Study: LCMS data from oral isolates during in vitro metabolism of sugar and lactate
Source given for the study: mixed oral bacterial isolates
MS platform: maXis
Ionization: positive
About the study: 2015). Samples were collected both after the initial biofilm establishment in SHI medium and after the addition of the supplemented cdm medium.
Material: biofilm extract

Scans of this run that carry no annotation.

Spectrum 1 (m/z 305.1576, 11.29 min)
109.1002 9
122.0699 13
186.9254 8
201.1615 10
215.1779 8
225.1555 10
229.1881 8
259.2315 10
261.9558 9
267.2098 8
275.2429 7
303.1184 10
303.2310 18
305.1572 100

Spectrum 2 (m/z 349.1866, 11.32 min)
93.0751 13
109.0982 13
123.1188 15
156.1296 12
174.1297 12
219.1459 12
221.0177 15
274.2335 16
293.1874 18
317.2890 12
335.2868 15
337.1750 13
347.0979 14
349.1847 100

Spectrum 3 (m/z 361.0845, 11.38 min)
116.0534 21
117.0565 6
172.1152 100
173.1205 14
174.1157 8
175.1133 10
245.0313 6
250.2615 6
266.2802 8
277.9272 5
287.9563 5
302.9521 6
347.2166 6
361.0827 13

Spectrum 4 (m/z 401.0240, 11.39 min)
115.9608 15
116.0540 17
117.9560 19
167.9922 15
172.1146 100
184.0800 16
256.2314 15
259.0040 17
275.2396 16
338.8934 15
340.8012 17
361.0802 46
366.7910 20
399.2598 15

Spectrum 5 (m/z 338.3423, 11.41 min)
116.0530 16
172.1150 100
173.1181 13
174.1110 3
338.3434 3

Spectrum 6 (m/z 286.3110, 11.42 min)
133.0981 4
147.1148 4
156.0798 4
169.1032 3
170.1088 3
173.1305 4
185.2152 4
190.1664 4
203.1394 3
212.1350 4
221.1302 4
246.9291 5
284.0435 5
286.3096 100

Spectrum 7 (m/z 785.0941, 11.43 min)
116.0530 57
172.1143 100
172.1473 14
174.1120 21
184.0729 51
185.0784 16
444.9966 28
445.9874 19
446.9963 56
448.0000 22
461.7872 15
781.5365 15
783.0871 18
785.0925 29

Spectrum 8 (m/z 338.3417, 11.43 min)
97.0626 4
116.0527 24
117.0564 4
118.0489 4
143.0398 5
172.1154 100
173.1191 16
174.1124 17
240.2388 4
248.2443 3
258.0440 3
271.9084 3
318.7440 3
338.3452 3

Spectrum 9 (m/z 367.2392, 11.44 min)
116.0534 8
147.1172 9
172.1135 7
232.9472 10
233.1842 8
275.1604 8
309.2249 14
311.1963 7
313.2429 9
327.2278 10
329.2433 10
365.1371 15
365.3706 10
367.2387 100

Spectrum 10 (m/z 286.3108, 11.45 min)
105.0680 5
123.1166 5
133.0637 5
135.0731 4
135.1147 4
143.0827 5
147.1172 4
157.0999 4
159.1078 4
161.0947 5
171.1139 7
214.9502 5
215.0553 5
286.3095 100

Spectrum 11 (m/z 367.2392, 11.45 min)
100.0777 8
105.0700 7
184.0766 10
187.9663 7
189.0429 7
190.8752 8
206.0830 7
215.1049 7
262.1201 7
286.0547 7
309.2197 14
313.2887 7
327.2422 11
367.2380 100

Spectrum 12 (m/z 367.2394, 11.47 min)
100.9336 11
172.1213 10
234.9350 9
251.0776 8
269.8972 9
299.3189 11
321.1193 11
325.2087 17
325.9654 10
326.2098 9
327.2206 16
328.2222 9
343.7690 10
367.2390 100

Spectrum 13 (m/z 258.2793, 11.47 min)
97.9863 25
140.9175 35
174.0536 28
182.0517 33
193.9782 31
200.9471 29
210.1368 33
217.1559 22
219.1017 50
225.1674 38
226.1181 44
256.2668 100

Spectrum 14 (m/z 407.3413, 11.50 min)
136.9336 13
143.9959 14
252.0182 12
259.2379 15
263.2652 13
304.0997 12
321.2325 14
323.2403 15
327.2133 16
348.3559 15
351.2182 13
364.1619 12
373.1299 16
407.3426 100

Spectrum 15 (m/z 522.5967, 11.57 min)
184.0766 11
243.9329 10
270.3027 11
295.1980 11
320.8653 10
332.6502 10
340.8307 12
378.0244 10
416.8065 10
425.3047 15
505.0166 12
520.4780 12
520.8913 11
522.5934 100

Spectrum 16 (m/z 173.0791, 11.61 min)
88.9533 12
88.9833 16
112.9576 7
126.0465 16
128.9837 8
130.9667 12
132.0028 20
142.0608 13
145.0773 17
146.0786 13
156.8864 10
160.0984 15
165.1257 14
173.0777 100

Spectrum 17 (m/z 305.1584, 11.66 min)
95.0845 11
117.0693 11
119.0826 10
123.1188 10
167.1008 11
209.1398 11
246.9197 11
263.1199 11
269.2273 11
286.2230 11
287.2374 11
303.1426 12
303.2292 10
305.1571 100

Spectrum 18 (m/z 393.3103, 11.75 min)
135.0105 11
162.9438 8
175.1045 11
226.2188 54
227.2213 8
236.1688 9
271.1114 8
282.2809 10
301.0842 9
329.6983 9
342.3716 12
357.1019 11
391.2854 9
393.3094 100

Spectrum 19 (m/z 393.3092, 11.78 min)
124.9274 4
146.0330 4
184.0712 4
211.0465 5
213.9855 6
222.9064 5
226.2188 9
268.1540 5
282.2752 9
365.2032 5
371.2601 7
379.2519 5
391.3028 4
393.3081 100

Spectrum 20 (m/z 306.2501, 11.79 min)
106.0720 79
119.0848 65
178.1603 62
185.1297 72
192.1806 60
199.1440 64
235.1668 61
236.1108 67
243.2060 73
270.2242 100
276.0028 60
280.0979 71
287.2386 64
289.2444 60

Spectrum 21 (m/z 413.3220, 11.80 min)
214.9881 11
239.1387 10
262.9294 13
288.9296 10
312.3066 14
323.2116 11
343.1934 9
371.7587 10
383.6792 11
389.1994 9
392.7923 13
411.0850 10
411.1819 9
413.3228 100

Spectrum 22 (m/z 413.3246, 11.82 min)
181.0274 7
184.0647 10
206.0915 8
250.2615 8
271.2491 10
292.3020 8
295.2196 9
329.2939 11
339.2269 9
351.9795 9
366.2842 8
384.0458 11
388.2852 8
413.3220 100

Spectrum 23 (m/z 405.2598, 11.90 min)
118.0490 5
124.1213 6
205.1983 5
249.1515 5
263.2589 6
264.2608 6
265.2509 15
266.2510 5
297.1469 5
337.2710 100
338.2751 26
339.2746 7
385.2637 5
405.2566 9

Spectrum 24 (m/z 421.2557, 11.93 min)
98.0652 5
100.0479 6
107.9641 6
135.0801 6
151.1297 6
310.1441 5
334.2676 7
350.3033 17
351.3055 29
370.2679 6
377.7886 7
378.7563 6
381.2042 5
421.2567 100

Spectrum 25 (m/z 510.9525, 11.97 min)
310.3102 23
311.3134 14
328.3194 27
329.3261 16
336.2548 11
347.2947 46
347.7957 27
356.2980 12
366.2670 38
369.2131 11
370.2180 12
372.2731 13
384.2755 13
510.9503 100

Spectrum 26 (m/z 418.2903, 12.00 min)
121.0978 11
166.0734 9
177.1576 9
201.1585 10
350.3013 100
351.1251 12
351.3030 22
352.3138 10
369.3798 11
371.2104 9
386.2839 9
389.2545 10
401.3383 10
407.7710 12

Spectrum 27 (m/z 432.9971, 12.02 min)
116.0501 19
137.1349 11
191.0403 11
204.0858 21
245.0938 11
252.8680 11
263.1427 13
267.1215 10
373.2224 14
387.1490 12
393.0555 100
393.7871 12
412.3008 12
432.9950 17

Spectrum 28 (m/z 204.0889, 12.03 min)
112.9524 8
118.0663 11
128.1393 29
130.0667 8
131.0671 6
138.9705 5
148.0233 12
163.9414 6
167.9819 7
171.0889 7
180.1342 7
187.1051 7
190.0869 6
204.0879 100

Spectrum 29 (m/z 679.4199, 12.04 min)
204.0904 4
237.2192 4
280.2579 4
348.8763 4
350.3032 37
351.3029 12
352.2971 5
393.0550 9
394.0467 8
402.2121 4
418.2707 4
487.8261 4
675.4540 4
679.4178 100

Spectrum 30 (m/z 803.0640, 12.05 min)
116.0528 23
172.1156 73
173.1191 10
184.0736 3
393.0518 3
432.9958 100
433.9983 23
434.9929 46
435.9968 10
436.9916 4
437.0231 3
471.1046 19
472.1101 6
473.1038 11

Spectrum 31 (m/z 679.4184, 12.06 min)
148.9503 11
172.1160 12
306.2414 11
321.2040 12
350.2617 25
350.3005 100
351.2725 26
351.3041 22
352.3083 11
377.3244 12
393.0518 63
544.1653 11
634.3629 12
679.4181 83

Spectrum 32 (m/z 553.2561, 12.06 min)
155.1191 11
169.9557 12
172.1134 16
215.1280 10
291.1871 17
321.2647 13
377.3862 11
382.1138 11
445.2848 11
500.9995 11
506.4971 12
510.4023 14
550.6292 11
553.2527 100

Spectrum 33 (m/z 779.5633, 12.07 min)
156.1743 13
172.1167 18
217.1060 15
262.9295 13
393.0576 13
409.0318 100
410.0307 23
411.0282 25
412.0514 17
451.3053 15
453.2777 13
498.3278 14
523.3185 18
779.5607 78

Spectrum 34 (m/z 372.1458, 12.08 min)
128.1431 4
130.0698 4
162.1346 3
166.9854 4
172.1144 8
191.1431 9
204.0871 100
205.0909 15
206.0835 8
260.0179 13
261.0190 5
316.0815 26
370.3601 3
372.1447 55

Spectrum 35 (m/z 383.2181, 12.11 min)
116.0534 10
117.0536 7
167.9907 4
171.1175 4
172.1152 100
173.1168 17
229.9196 4
295.1912 6
299.1881 6
338.3844 5
354.1673 6
365.3365 4
381.2545 6
383.2164 72

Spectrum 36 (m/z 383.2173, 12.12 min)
107.9661 2
116.0523 36
117.0560 7
119.0870 3
156.1369 3
167.9870 2
172.1148 77
173.1168 6
174.1124 3
184.0686 3
267.2488 2
300.1045 3
311.2384 3
383.2159 100

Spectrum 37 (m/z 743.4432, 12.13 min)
116.0531 27
172.1141 38
173.1208 7
175.0369 4
184.0751 14
226.9478 4
383.2140 100
384.2193 26
385.2111 11
386.2217 5
599.4874 4
680.5114 4
728.8442 5
740.5599 6

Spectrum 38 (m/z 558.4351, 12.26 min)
102.0953 8
135.1194 7
256.2629 100
257.2701 17
262.0686 7
285.1668 7
288.9230 7
325.2185 7
339.2160 6
383.3169 6
473.2983 6
491.2915 6
493.3271 7
558.4344 73

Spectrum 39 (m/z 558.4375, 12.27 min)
149.1398 7
173.0749 6
212.2366 9
230.2487 6
256.2632 100
257.2644 18
265.2614 6
273.2655 6
283.2611 6
336.9217 6
409.2876 6
492.3110 7
522.7690 7
558.4351 64

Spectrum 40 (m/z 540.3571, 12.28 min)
156.1396 26
181.8934 25
282.2939 25
295.1433 25
335.2616 24
367.2829 29
385.8225 28
398.4094 30
410.2867 32
472.9261 26
537.6085 37
538.4036 24
538.6286 25
540.3561 100

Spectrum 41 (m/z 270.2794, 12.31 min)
105.0700 4
121.1024 5
133.0993 4
143.0874 4
145.1037 5
159.1104 4
161.1267 4
173.1306 5
175.1489 4
183.1140 4
185.1393 4
187.1486 4
203.1763 4
270.2786 100

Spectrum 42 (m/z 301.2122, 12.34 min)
229.2140 7
240.2392 6
241.2361 6
243.1688 9
257.2464 12
258.2495 38
259.2496 10
275.2693 11
282.2805 7
283.2610 16
299.1227 8
299.1658 10
299.3120 6
301.2093 100

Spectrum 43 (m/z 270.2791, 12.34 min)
95.0846 7
123.0945 9
135.1124 11
137.1255 9
159.1129 7
165.1616 7
173.1332 8
185.1420 10
187.1541 8
190.1609 8
211.1998 10
217.2057 11
227.9713 10
270.2786 100

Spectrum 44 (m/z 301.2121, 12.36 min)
159.1129 8
167.9922 12
227.0167 9
239.2403 9
240.2449 20
257.2475 10
258.2537 44
259.2647 16
275.2297 8
276.2437 11
285.2138 12
286.1393 7
298.1382 9
301.2098 100

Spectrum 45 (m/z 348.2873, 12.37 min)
116.0487 11
184.0766 17
184.8903 14
204.1761 13
239.8934 17
290.2539 12
301.2294 10
302.1697 11
305.2433 9
309.2142 33
310.2280 21
331.1093 12
346.1863 12
348.2881 100

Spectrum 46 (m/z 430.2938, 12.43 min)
117.0692 9
120.0809 16
133.1004 8
158.9622 15
166.0817 10
226.9542 9
241.0166 8
282.2735 12
318.1663 12
339.2305 8
412.8058 8
428.3060 15
428.4238 8
430.2940 100

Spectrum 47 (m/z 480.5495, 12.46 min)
116.0505 30
172.1138 20
396.1450 28
424.1370 40
439.1310 100
440.1332 33
441.1297 61
442.1335 19
442.2235 10
443.1226 10
477.9381 11
478.3462 29
478.4415 11
480.5482 61

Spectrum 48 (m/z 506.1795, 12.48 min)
128.9590 82
188.1056 96
193.0785 100
242.2822 76
335.1961 88
337.2689 66
348.1965 85
356.0914 69
371.9625 73
404.7867 84
420.1411 70
440.1294 67
457.3036 76
504.5298 76

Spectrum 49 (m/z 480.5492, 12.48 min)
140.1390 21
172.1127 14
217.1062 16
230.2729 15
256.2965 14
283.1105 16
285.0185 15
396.1432 15
439.1296 100
440.1353 42
441.1295 72
442.1399 25
478.3484 30
480.5497 91

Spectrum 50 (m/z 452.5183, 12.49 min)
111.1155 13
140.9955 11
201.0234 11
234.0543 11
255.2004 11
268.1672 11
316.1628 11
334.3113 12
387.2625 11
411.2735 20
413.2672 11
435.3202 17
450.4086 22
452.5157 100

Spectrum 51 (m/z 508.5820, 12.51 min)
164.1172 13
172.1134 14
179.0673 15
256.2983 12
257.3221 13
306.9000 12
426.1219 11
439.1570 11
446.8181 13
469.3407 12
481.3247 15
506.1859 11
506.4740 12
508.5793 100

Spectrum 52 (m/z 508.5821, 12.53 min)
218.9192 10
249.1107 13
257.1020 14
259.0330 11
271.1248 16
336.8889 10
342.1217 10
439.1237 12
465.3311 10
479.7761 12
505.3382 10
506.1780 12
506.2476 10
508.5797 100

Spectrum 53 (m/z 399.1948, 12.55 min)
116.0535 22
118.0436 2
172.1155 100
173.1184 13
174.1140 2
184.0759 3
233.1912 8
377.9969 3
399.1930 12

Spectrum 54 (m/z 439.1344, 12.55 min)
116.0531 20
137.1071 12
172.1149 100
173.1199 8
174.1108 14
184.0661 10
204.0968 11
234.0941 9
252.0818 9
287.1367 9
310.3097 51
329.9918 10
399.1947 70
437.2303 19

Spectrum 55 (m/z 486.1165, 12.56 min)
152.1418 11
172.1171 23
182.0064 10
191.9947 13
202.0673 10
214.0703 19
219.0128 11
244.0993 12
287.1573 50
312.9926 10
319.1299 100
320.1326 22
321.1266 16
486.1161 14

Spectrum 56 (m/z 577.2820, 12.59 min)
167.9951 13
172.1242 8
220.9265 7
222.1469 8
254.2003 8
266.9273 7
296.1259 8
445.2244 11
460.2650 12
504.2513 16
568.3854 9
574.5433 9
575.5462 10
577.2797 100

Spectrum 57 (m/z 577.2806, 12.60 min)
128.9524 9
135.0132 8
153.1354 8
184.0689 10
203.1738 7
219.9808 9
226.9512 11
339.2605 7
376.0889 7
437.1830 8
447.1470 7
490.2351 9
574.8135 8
577.2802 100

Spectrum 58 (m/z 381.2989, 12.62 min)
105.0722 10
109.1018 18
149.0234 8
173.1361 8
184.0742 9
187.9775 7
222.0875 11
264.2755 9
265.2683 8
284.2975 8
339.1945 7
378.7876 9
379.2952 7
381.2991 100

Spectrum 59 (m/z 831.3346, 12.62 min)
116.0511 8
140.1410 5
172.1156 35
173.1182 8
184.0714 8
384.0594 5
438.5001 5
439.1334 100
440.1345 26
441.1306 55
442.1309 9
443.1246 10
650.5800 5
650.5888 6

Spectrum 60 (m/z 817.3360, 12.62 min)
116.0520 11
172.1150 22
184.0730 100
226.9565 14
264.2676 11
415.1871 70
416.1911 10
417.1805 11
439.1334 51
440.1348 14
441.1324 16
813.6711 20
814.6835 14
815.6948 15
